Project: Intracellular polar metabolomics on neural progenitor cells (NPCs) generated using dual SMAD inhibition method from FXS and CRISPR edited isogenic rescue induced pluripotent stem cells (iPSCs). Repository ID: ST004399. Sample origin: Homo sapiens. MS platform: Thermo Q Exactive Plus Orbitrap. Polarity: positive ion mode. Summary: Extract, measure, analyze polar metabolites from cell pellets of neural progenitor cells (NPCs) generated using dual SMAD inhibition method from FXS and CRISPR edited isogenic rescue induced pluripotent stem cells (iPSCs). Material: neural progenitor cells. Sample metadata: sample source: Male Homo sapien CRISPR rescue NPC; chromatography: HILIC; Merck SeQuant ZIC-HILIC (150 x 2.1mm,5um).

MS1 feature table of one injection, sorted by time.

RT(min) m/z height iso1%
14.70 206.067 5.5e4 -
14.70 136.097 5.5e4 -
14.73 126.103 2.8e5 -
14.73 123.060 6.8e4 -
14.73 169.133 6.2e4 -
14.73 132.089 5.5e4 -
14.73 101.060 4.9e4 -
14.73 137.107 4.5e4 -
14.75 105.106 8.6e4 -
14.75 239.160 5.9e4 -
14.75 184.108 4.9e4 -
14.75 84.012 4.6e4 -
14.75 186.112 4.2e4 -
14.75 208.165 3.9e4 -
14.78 114.128 7.4e4 -
14.78 168.138 5.7e4 -
14.78 335.944 5.5e4 -
14.78 87.044 4.7e4 -
14.78 214.107 4.4e4 -
14.78 182.129 4.3e4 -
14.78 113.035 4.0e4 -
14.80 111.092 6.7e5 8
14.80 91.054 8.4e4 -
14.80 272.185 5.0e4 -
14.80 235.913 4.7e4 -
14.80 198.112 4.5e4 -
14.80 142.134 4.3e4 -
14.80 105.045 3.9e4 -
14.82 287.123 4.4e4 -
14.82 71.069 4.0e4 -
14.85 100.040 6.4e4 -
14.85 324.217 5.1e4 -
14.85 83.086 4.5e4 -
14.85 203.081 4.5e4 -
14.85 115.050 3.9e4 -
14.87 136.056 6.6e4 -
14.87 239.102 6.6e4 -
14.87 103.087 4.4e4 -
14.90 70.066 5.0e5 -
14.90 250.051 1.9e5 -
14.90 119.086 1.2e5 -
14.90 278.995 7.7e4 -
14.90 195.076 4.9e4 -
14.92 127.087 5.5e5 -
14.92 156.042 1.5e5 -
14.92 140.997 5.4e4 -
14.92 177.066 5.1e4 -
14.95 145.985 8.5e4 -
14.95 156.149 5.8e4 -
14.95 126.066 5.7e4 -
14.95 95.086 5.2e4 -
14.95 174.112 4.6e4 -
14.97 194.129 4.2e4 -
14.99 91.054 1.1e5 -
14.99 148.060 6.3e4 -
14.99 172.112 5.6e4 -
14.99 147.068 5.2e4 -
14.99 147.168 4.6e4 -
14.99 164.057 4.3e4 -
14.99 235.107 3.9e4 -
15.02 360.149 8.7e4 -
15.02 119.035 5.5e4 -
15.02 259.950 5.0e4 -
15.02 279.101 4.5e4 -
15.02 127.032 4.4e4 -
15.02 346.982 3.9e4 -
15.04 118.082 6.7e4 -
15.04 118.090 5.8e4 -
15.04 201.972 4.7e4 -
15.04 222.076 3.7e4 -
15.07 222.116 7.9e4 -
15.07 160.061 4.2e4 -
15.09 126.103 2.7e5 -
15.09 136.067 9.4e4 -
15.09 233.915 5.2e4 -
15.09 174.076 4.8e4 -
15.09 148.108 3.8e4 -
15.11 123.060 7.0e4 -
15.11 192.102 4.5e4 -
15.11 210.133 3.8e4 -
15.14 75.094 4.1e4 -
15.16 116.127 5.4e4 -
15.16 81.034 3.7e4 -
15.19 113.035 4.3e4 -
15.19 255.155 4.0e4 -
15.19 152.107 3.5e4 -
15.21 126.103 2.8e5 -
15.21 91.054 8.6e4 -
15.21 128.090 6.7e4 -
15.21 268.080 6.0e4 -
15.21 177.066 5.9e4 -
15.21 137.107 5.4e4 -
15.21 132.089 4.6e4 -
15.21 172.169 4.5e4 -
15.21 269.211 4.4e4 -
15.21 313.175 4.3e4 -
15.23 103.956 6.8e4 -
15.23 232.082 4.5e4 -
15.23 212.212 4.0e4 -
15.23 134.060 4.0e4 -
15.23 178.035 3.9e4 -
15.26 119.085 1.0e5 -
15.26 95.086 5.0e4 -
15.28 91.054 9.6e4 -
15.28 136.056 8.0e4 -
15.28 118.082 6.8e4 -
15.28 154.097 5.1e4 -
15.28 182.129 4.7e4 -
15.28 85.029 4.6e4 -
15.31 178.086 6.8e4 -
15.31 111.064 5.7e4 -
15.31 133.079 5.1e4 -
15.31 205.086 4.6e4 -
15.31 259.128 3.9e4 -
15.33 127.087 6.0e5 -
15.33 123.059 5.8e4 -
15.33 175.108 5.4e4 -
15.33 270.097 4.2e4 -
15.35 136.067 7.4e4 -
15.35 219.134 5.2e4 -
15.35 147.084 5.1e4 -
15.35 160.116 4.7e4 -
15.35 259.950 4.6e4 -
15.35 160.061 4.4e4 -
15.35 177.095 3.8e4 -
15.38 163.075 4.9e4 -
15.38 152.107 4.6e4 -
15.38 378.900 4.2e4 -
15.40 127.087 5.6e5 -
15.40 230.140 5.2e4 -
15.40 148.087 4.7e4 -
15.40 272.185 4.4e4 -
15.43 119.086 1.2e5 -
15.43 192.138 5.0e4 -
15.43 239.160 4.6e4 -
15.43 365.207 4.3e4 -
15.43 109.029 4.0e4 -
15.43 250.118 3.8e4 -
15.43 114.105 3.4e4 -
15.45 162.112 7.0e4 -
15.45 113.035 5.2e4 -
15.45 213.094 4.5e4 -
15.47 222.116 7.0e4 -
15.47 115.050 4.7e4 -
15.47 224.092 4.2e4 -
15.50 190.086 4.9e4 -
15.50 174.149 4.5e4 -
15.50 140.034 4.3e4 -
15.52 175.086 5.1e4 -
15.52 167.154 4.4e4 -
15.52 141.121 4.4e4 -
15.52 215.139 4.2e4 -
15.52 97.048 3.5e4 -
15.55 126.103 2.9e5 -
15.55 123.060 6.8e4 -
15.55 268.146 6.0e4 -
15.55 176.070 5.1e4 -
15.55 101.060 4.3e4 -
15.57 127.087 5.7e5 -
15.57 91.055 1.1e5 -
15.57 81.034 6.1e4 -
15.57 198.112 5.4e4 -
15.57 128.107 5.3e4 -
15.57 136.055 5.3e4 -
15.57 101.116 3.9e4 -
15.59 236.112 4.6e4 -
15.59 122.096 4.3e4 -
15.62 268.127 7.0e4 -
15.62 137.984 5.0e4 -
15.62 95.086 4.4e4 -
15.62 208.133 4.3e4 -
15.62 267.964 3.7e4 -
15.64 383.217 5.1e4 -
15.64 164.057 4.7e4 -
15.67 142.948 4.2e4 -
15.67 194.081 4.1e4 -
15.69 195.076 5.9e4 -
15.69 212.139 5.8e4 -
15.69 132.089 4.8e4 -
15.71 268.080 6.1e4 -
15.71 226.107 5.6e4 -
15.71 94.045 5.5e4 -
15.71 252.086 5.3e4 -
15.71 147.084 5.0e4 -
15.71 116.118 4.8e4 -
15.74 119.086 1.1e5 -
15.74 118.082 7.7e4 -
15.74 212.084 5.1e4 -
15.74 180.138 4.2e4 -
15.74 194.092 4.0e4 -
15.74 145.985 3.9e4 -
15.74 163.144 3.7e4 -
15.74 175.090 3.6e4 -
15.76 147.068 5.4e4 -
15.76 250.118 4.7e4 -
15.76 175.086 4.1e4 -
15.76 208.165 3.2e4 -
15.79 174.076 5.4e4 -
15.79 192.102 4.5e4 -
15.79 222.076 4.1e4 -
